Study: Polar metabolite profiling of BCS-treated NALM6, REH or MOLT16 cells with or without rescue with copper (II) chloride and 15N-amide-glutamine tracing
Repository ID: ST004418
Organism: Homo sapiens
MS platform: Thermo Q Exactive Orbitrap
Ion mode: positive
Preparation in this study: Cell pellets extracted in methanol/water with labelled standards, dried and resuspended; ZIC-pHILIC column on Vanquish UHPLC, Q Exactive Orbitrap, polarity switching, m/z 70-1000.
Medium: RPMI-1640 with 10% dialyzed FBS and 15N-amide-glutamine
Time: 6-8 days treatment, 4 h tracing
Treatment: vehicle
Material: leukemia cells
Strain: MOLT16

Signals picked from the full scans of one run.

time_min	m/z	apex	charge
0.17	98.071	1.3e7	-
0.24	85.076	2.0e7	-
0.24	112.087	3.0e6	-
0.24	122.071	2.3e6	-
0.24	110.071	1.7e6	-
0.24	111.092	1.5e6	-
0.27	136.087	1.2e6	-
0.62	103.087	2.9e6	-
0.74	112.087	2.2e6	-
0.82	85.076	2.1e7	-
0.82	98.071	9.9e6	-
0.82	128.118	2.3e6	-
0.82	122.071	1.9e6	-
0.99	85.076	1.4e7	-
1.02	98.071	9.2e6	-
1.12	98.071	1.4e7	-
1.17	112.087	3.3e6	-
1.17	154.098	1.6e6	-
1.17	73.076	1.4e6	-
1.17	169.109	1.4e6	-
1.17	126.066	1.1e6	-
1.17	156.077	1.1e6	-
1.45	85.076	1.5e7	-
1.47	122.071	1.6e6	-
1.70	85.076	1.5e7	-
1.70	904.587	5.1e6	1
1.70	790.555	1.9e6	1
1.70	627.531	1.6e6	1
1.70	838.551	1.5e6	1
1.70	812.541	1.4e6	1
1.70	836.537	1.2e6	1
1.72	750.534	2.5e6	1
1.72	902.391	2.1e6	1
1.72	748.520	1.6e6	1
1.75	724.522	4.1e6	1
1.75	752.551	3.7e6	1
1.75	778.568	1.1e6	-
1.77	760.578	4.7e7	1
1.77	782.564	1.5e7	1
1.77	768.584	1.4e7	1
1.77	786.595	1.3e7	1
1.77	810.596	1.3e7	1
1.77	808.581	9.6e6	1
1.77	758.563	8.7e6	1
1.77	794.600	8.3e6	1
1.77	788.610	7.7e6	1
1.77	796.616	7.4e6	1
1.77	391.283	6.4e6	1
1.77	784.578	5.9e6	1
1.77	768.547	5.2e6	1
1.77	746.567	3.2e6	1
1.77	792.585	3.2e6	1
1.77	766.568	3.1e6	1
1.77	806.566	2.7e6	1
1.77	834.598	2.6e6	1
1.77	836.608	2.2e6	1
1.77	84.509	2.1e6	-
1.77	832.583	2.0e6	1
1.77	820.618	2.0e6	1
1.77	774.594	1.5e6	1
1.77	780.548	1.3e6	1
1.79	732.551	2.0e7	1
1.79	718.571	6.9e6	1
1.79	734.565	6.7e6	1
1.79	746.604	4.7e6	1
1.79	706.534	1.9e6	-
1.79	744.588	1.3e6	1
1.79	730.536	1.2e6	1
1.84	680.517	1.4e6	-
1.84	763.589	1.3e6	1
1.84	822.633	1.2e6	-
1.84	772.579	1.1e6	-
1.87	239.128	1.3e6	-
1.89	393.285	7.2e6	1
1.89	442.036	3.2e6	1
1.91	376.258	3.8e6	1
1.91	311.184	2.7e6	1
1.91	474.009	1.6e6	1
1.94	703.570	5.4e6	1
1.94	163.076	3.3e6	1
1.96	434.311	1.5e6	1
1.96	343.152	1.1e6	-
1.99	149.060	1.4e7	1
1.99	332.148	3.6e6	1
1.99	360.179	1.2e6	1
2.01	315.122	4.3e6	1
2.01	524.372	1.9e6	1
2.06	496.340	1.3e6	1
2.08	335.105	2.0e6	1
2.08	160.043	1.7e6	-
2.18	226.180	3.4e6	1
2.18	244.190	2.0e6	1
2.23	348.063	3.4e6	1
2.23	459.067	1.8e6	1
2.40	238.082	8.0e6	1
2.40	239.148	1.9e6	-
2.43	325.102	1.5e6	1
2.45	137.071	4.0e6	1
2.45	192.160	2.6e6	1
2.47	239.066	1.5e8	1
